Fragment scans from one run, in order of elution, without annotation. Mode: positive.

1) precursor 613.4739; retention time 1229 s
289.228 100
290.232 18
307.237 22
308.238 4

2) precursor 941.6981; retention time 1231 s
284.161 10
289.229 9
307.240 15
308.227 9
324.077 9
329.217 71
330.226 83
331.226 13
332.099 9
377.255 8
379.155 11
399.165 11
411.274 9
433.328 9
499.287 18
502.228 11
511.281 10
519.261 12
535.260 8
576.320 9
577.275 8
619.260 9
631.304 11
634.447 15
635.447 56
636.444 100
637.293 9
637.454 59
638.436 9
639.323 12
674.484 9
735.823 9
773.420 9
793.412 9
848.351 9
909.490 12

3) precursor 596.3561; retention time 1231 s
105.032 17
105.077 30
109.109 20
134.069 14
263.196 14
281.142 14
289.226 83
291.205 20
293.201 44
295.214 30
296.229 14
297.194 14
304.219 14
306.224 14
329.213 53
345.240 44
357.242 23
363.250 58
381.265 100
382.255 22
390.255 15
399.271 29
411.204 15
412.261 20
427.371 16
443.272 14
444.203 16
487.275 17
500.267 14
540.284 14
547.309 14
561.301 22
576.251 16
578.290 28
579.283 34
581.417 17

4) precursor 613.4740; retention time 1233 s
289.227 100
290.230 21
307.237 24
308.248 6

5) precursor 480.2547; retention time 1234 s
102.050 15
105.031 100
106.036 11
109.100 16
289.225 3
429.279 3
478.277 5

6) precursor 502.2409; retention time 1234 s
93.067 18
95.078 9
101.060 11
107.080 9
119.081 11
121.074 11
124.072 10
131.072 10
135.078 11
257.174 10
260.116 9
277.128 14
279.134 10
279.221 13
289.229 20
321.109 11
322.133 10
323.103 9
327.137 11
332.122 9
349.194 10
351.221 13
360.383 11
366.234 12
381.242 10
393.231 10
397.246 11
413.322 9
419.227 10
448.229 14
463.244 10
465.379 10
499.294 16
500.230 25
500.329 14
502.246 100

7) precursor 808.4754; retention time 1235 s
95.045 11
97.059 13
123.021 11
135.073 11
141.102 14
154.081 11
245.105 12
265.200 13
270.141 14
276.043 11
284.116 11
288.158 14
295.134 11
333.262 14
337.228 25
338.104 12
340.213 13
345.236 13
368.309 13
374.270 11
392.306 22
406.125 11
440.122 13
444.244 11
456.228 13
458.195 13
495.230 11
502.237 100
503.244 84
504.292 33
510.406 12
521.314 13
589.341 15
617.139 13
641.378 11
735.248 12

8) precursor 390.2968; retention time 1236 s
105.033 21
129.053 19
149.032 19
184.089 13
256.134 27
259.156 26
270.090 17
270.194 16
275.094 21
281.146 15
283.195 18
289.235 36
290.153 14
290.249 17
299.177 19
300.057 24
300.195 18
313.034 14
317.221 19
320.130 21
320.325 18
325.163 18
326.177 17
327.226 14
331.260 15
332.151 19
343.216 23
345.212 20
348.036 23
353.283 44
356.244 18
358.168 14
365.261 20
370.297 26
371.259 100
373.249 14

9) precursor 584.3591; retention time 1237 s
93.062 3
95.079 5
97.025 9
105.067 3
109.023 4
109.100 4
267.109 3
289.244 3
291.117 4
315.256 3
351.257 6
369.259 58
370.264 15
385.236 4
387.273 100
388.281 26
389.259 4

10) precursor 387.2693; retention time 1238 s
94.064 24
95.073 28
99.043 27
101.056 33
105.081 51
107.045 50
113.035 25
121.020 24
121.094 30
123.113 20
127.034 23
133.098 23
135.068 22
201.149 22
268.980 19
273.298 20
289.224 100
303.229 25
308.232 21
317.195 25
319.137 26
323.225 25
325.215 46
333.259 26
337.228 23
343.265 22
348.350 27
349.232 27
352.208 28
367.266 20
368.248 54
369.257 23
370.325 22
371.273 92
385.202 27
385.390 36

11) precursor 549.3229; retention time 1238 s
84.086 14
96.040 16
98.066 13
110.059 22
116.053 13
121.068 13
188.093 14
258.109 13
273.214 22
275.178 26
277.187 15
289.220 16
336.230 18
345.173 13
355.224 15
357.124 22
369.269 23
370.262 21
371.305 15
383.202 21
385.160 13
386.301 13
387.271 100
388.284 26
389.279 16
392.036 15
443.294 14
452.279 13
469.322 14
485.263 13
511.316 15
513.282 16
514.331 15
515.319 15
546.420 19
547.309 20

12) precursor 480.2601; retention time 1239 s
97.060 5
105.028 100
106.033 17
107.090 7
109.098 23
110.104 8
155.106 8
195.151 6
239.983 5
265.106 8
267.146 8
269.151 7
287.158 6
289.246 7
291.189 15
299.074 6
310.009 6
333.134 6
336.092 7
341.239 6
348.173 5
349.170 6
358.163 7
364.188 6
368.250 6
373.159 8
409.085 7
411.234 7
418.238 6
422.147 6
425.293 9
429.255 9
462.260 7
463.274 7
466.191 7
478.241 6

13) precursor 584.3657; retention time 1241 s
95.080 5
97.022 4
109.026 4
127.039 5
351.245 4
369.262 41
370.262 16
387.272 100
388.275 28
389.278 6

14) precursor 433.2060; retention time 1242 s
91.052 50
95.052 59
97.062 99
101.058 44
107.095 60
110.060 46
115.075 49
119.079 100
128.050 53
130.049 55
144.038 48
207.071 51
256.173 49
258.128 44
281.244 56
283.220 59
285.149 40
287.219 45
299.231 44
323.204 61
327.226 65
338.171 43
339.244 65
343.224 51
356.215 46
368.232 56
381.264 66
396.194 54
396.341 62
397.295 54
399.275 48
400.290 52
415.359 42
416.369 49
431.200 84
431.309 96

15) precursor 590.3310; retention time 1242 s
106.072 21
109.100 26
111.074 20
259.177 25
273.097 21
273.210 20
275.213 89
285.166 25
287.147 23
289.218 25
291.150 26
323.252 33
326.290 24
384.288 37
390.272 44
397.163 22
405.140 20
410.357 21
418.173 23
424.232 24
425.221 34
427.264 34
436.955 21
486.465 22
535.284 23
537.327 25
538.287 36
539.305 27
547.309 22
556.292 100
557.324 52
563.434 20
566.304 24
571.305 20
587.383 22
588.313 39

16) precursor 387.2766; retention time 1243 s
69.023 27
91.052 32
97.106 24
99.040 24
101.056 23
111.040 28
147.059 27
148.120 27
148.178 29
157.087 37
158.051 35
263.075 33
264.101 33
265.077 26
265.228 23
267.124 29
268.107 25
281.224 23
284.262 24
289.227 42
290.202 27
295.122 71
307.175 29
309.217 45
314.114 23
323.092 33
335.218 33
341.206 26
352.201 23
355.131 62
369.258 100
369.394 28
370.253 25
371.236 48
385.233 38
385.376 24

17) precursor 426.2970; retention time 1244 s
98.089 2
101.051 2
119.106 2
121.093 5
275.159 3
288.828 2
291.169 5
323.203 3
333.173 3
351.197 8
365.215 3
379.257 2
389.236 2
393.205 66
394.201 3
395.154 2
407.360 3
408.272 10
411.215 3
426.300 100

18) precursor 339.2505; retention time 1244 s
91.050 21
98.058 26
105.028 25
107.080 14
109.065 18
110.983 11
115.059 17
121.104 17
133.081 27
138.907 12
149.017 23
261.191 16
262.201 28
265.113 18
269.051 12
274.222 19
277.093 25
277.186 21
293.200 18
295.244 15
296.163 21
296.291 100
297.199 34
301.216 47
302.239 22
303.217 24
304.223 30
306.998 13
317.098 26
319.178 23
319.260 16
320.230 45
321.276 18
322.215 24
324.319 17
337.236 79

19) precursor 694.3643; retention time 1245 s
101.056 45
273.133 33
283.145 16
287.148 45
301.170 16
305.158 36
313.164 13
319.166 17
324.073 16
340.248 17
355.177 27
356.180 21
359.166 49
373.180 100
374.208 20
376.278 16
387.205 44
388.201 17
391.192 40
393.273 15
402.235 19
405.218 26
441.322 15
459.216 44
473.239 61
505.262 16
559.279 25
572.220 14
573.288 15
591.304 22
659.326 14
660.337 18
677.351 36
678.339 17
691.412 22
692.445 28

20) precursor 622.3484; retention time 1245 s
91.052 22
95.080 22
101.056 100
119.082 24
287.134 29
289.218 50
297.192 26
301.158 22
302.148 35
306.211 20
319.178 23
330.231 28
337.207 24
341.120 22
343.193 20
361.224 45
369.202 21
374.308 24
387.186 26
387.272 54
401.228 28
402.234 26
419.228 33
444.244 20
453.308 28
488.259 32
519.264 22
558.303 20
591.431 22
591.741 21
604.349 22
605.314 26
606.372 25
607.360 26
619.361 36
620.370 35

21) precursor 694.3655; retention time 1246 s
101.053 82
123.109 21
271.180 16
283.166 22
287.157 100
291.158 17
301.169 43
305.155 51
319.187 22
327.142 17
339.249 20
351.203 15
355.169 47
369.201 20
373.182 98
374.186 30
387.202 45
388.212 23
391.217 30
392.205 21
459.205 39
473.235 70
474.251 22
487.250 19
491.241 33
555.254 18
573.285 30
591.300 27
592.304 28
593.283 18
657.350 20
660.500 16
677.340 27
678.320 19
691.443 19
692.436 34

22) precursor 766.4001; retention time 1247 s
101.052 43
155.076 44
265.077 31
291.144 37
355.160 66
359.168 77
360.197 46
361.261 38
366.099 37
373.192 90
374.186 37
377.178 74
382.149 55
388.194 41
391.198 33
392.307 46
396.166 50
401.216 33
440.198 45
445.206 58
447.194 56
448.186 32
449.230 46
453.163 31
459.234 94
473.263 36
477.223 33
478.233 31
492.253 38
559.289 35
577.261 38
631.292 38
665.348 41
748.439 31
749.371 100
764.440 60

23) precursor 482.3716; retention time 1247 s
92.054 19
93.062 14
95.093 10
97.060 25
105.071 21
107.042 10
111.077 10
117.078 10
121.087 14
158.942 11
260.190 10
260.852 12
273.207 20
275.200 12
279.193 10
287.139 10
311.201 15
319.185 10
337.254 17
345.250 10
358.193 9
369.288 100
370.273 25
379.090 10
387.280 25
389.164 11
399.311 10
402.316 11
405.318 13
431.268 11
440.179 9
445.293 16
447.240 11
448.224 15
479.306 12
480.224 10

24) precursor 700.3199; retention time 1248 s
101.050 6
115.083 5
137.070 5
164.084 5
275.218 8
278.095 5
287.201 12
305.118 5
309.130 25
314.158 5
318.030 6
318.164 5
323.144 13
327.140 8
329.218 6
334.139 9
339.251 8
365.247 6
392.283 6
397.171 5
410.189 7
413.191 5
425.190 9
426.191 6
431.267 8
432.249 5
438.879 6
447.154 7
452.291 7
478.250 6
513.290 6
645.385 6
657.392 5
697.360 6
698.547 30
700.321 100

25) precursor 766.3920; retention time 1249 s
101.056 100
130.042 22
273.127 58
287.148 57
291.143 27
295.109 21
339.256 26
359.166 86
369.187 33
373.178 58
374.183 43
377.195 53
391.206 21
392.299 44
425.321 21
445.199 63
446.207 21
459.224 77
460.203 23
472.187 21
477.228 36
480.187 33
491.250 26
495.309 22
545.270 29
549.255 20
559.275 43
560.285 33
577.292 30
578.272 28
645.308 24
646.317 28
664.317 56
731.343 22
749.359 39
764.448 45

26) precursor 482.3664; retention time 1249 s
83.087 9
105.070 19
115.065 12
119.081 12
215.163 9
273.095 9
283.197 7
291.189 8
302.048 10
307.122 15
319.243 9
321.226 8
327.350 10
328.164 7
333.132 8
337.238 14
341.176 8
343.281 8
350.191 8
357.110 8
369.276 100
370.270 37
387.286 10
390.324 8
391.288 9
410.313 8
429.330 9
435.253 14
440.280 7
447.162 8
447.293 14
448.348 8
465.085 8
465.327 22
479.288 8
480.298 15

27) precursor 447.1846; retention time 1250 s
105.044 5
107.078 10
109.069 5
111.124 6
112.084 5
119.085 6
121.059 5
130.046 5
145.101 5
159.064 4
249.117 5
265.071 58
274.190 4
282.150 5
284.007 5
291.163 4
295.180 7
303.210 7
310.193 6
311.187 10
352.008 5
356.119 100
357.111 8
373.226 6
375.232 5
377.291 4
379.265 5
389.168 5
397.229 7
399.104 5
400.111 5
410.275 6
428.242 7
429.385 5
445.141 5
445.259 16

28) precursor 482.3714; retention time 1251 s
94.059 12
95.080 24
97.060 14
105.042 13
109.097 26
117.087 26
121.040 11
259.110 12
273.195 13
282.143 14
289.214 16
299.157 15
303.191 24
309.224 19
311.182 23
329.101 20
331.203 11
333.148 18
339.271 12
350.113 12
369.273 100
370.289 43
387.294 18
388.288 13
410.293 14
427.280 12
428.240 15
433.219 13
437.301 13
445.253 22
447.342 12
463.389 12
465.192 15
465.331 28
480.212 20
480.326 32

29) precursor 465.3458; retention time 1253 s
105.055 65
111.046 25
113.127 32
119.080 33
175.140 29
263.159 33
265.165 35
277.205 42
287.209 28
294.200 27
296.200 46
311.216 48
313.200 50
314.131 27
317.211 31
331.202 40
333.194 47
335.253 29
341.232 28
373.108 54
374.987 26
378.387 27
387.265 32
395.246 25
395.327 29
401.190 32
413.317 41
416.751 42
429.288 82
430.286 38
433.463 29
445.259 40
446.339 40
449.285 55
462.370 57
463.374 100

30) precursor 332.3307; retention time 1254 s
91.049 11
92.054 1
105.036 1
240.266 1
332.329 100

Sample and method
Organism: Bacteria (unidentified marine isolate)
MS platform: micrOTOF-Q II
Sample: insecticidal activity class: C; extract: ethyl acetate; medium: A1 liquid medium; material: bacterial culture extract; method: C18 reverse phase, ESI positive, micrOTOF-Q II
Study: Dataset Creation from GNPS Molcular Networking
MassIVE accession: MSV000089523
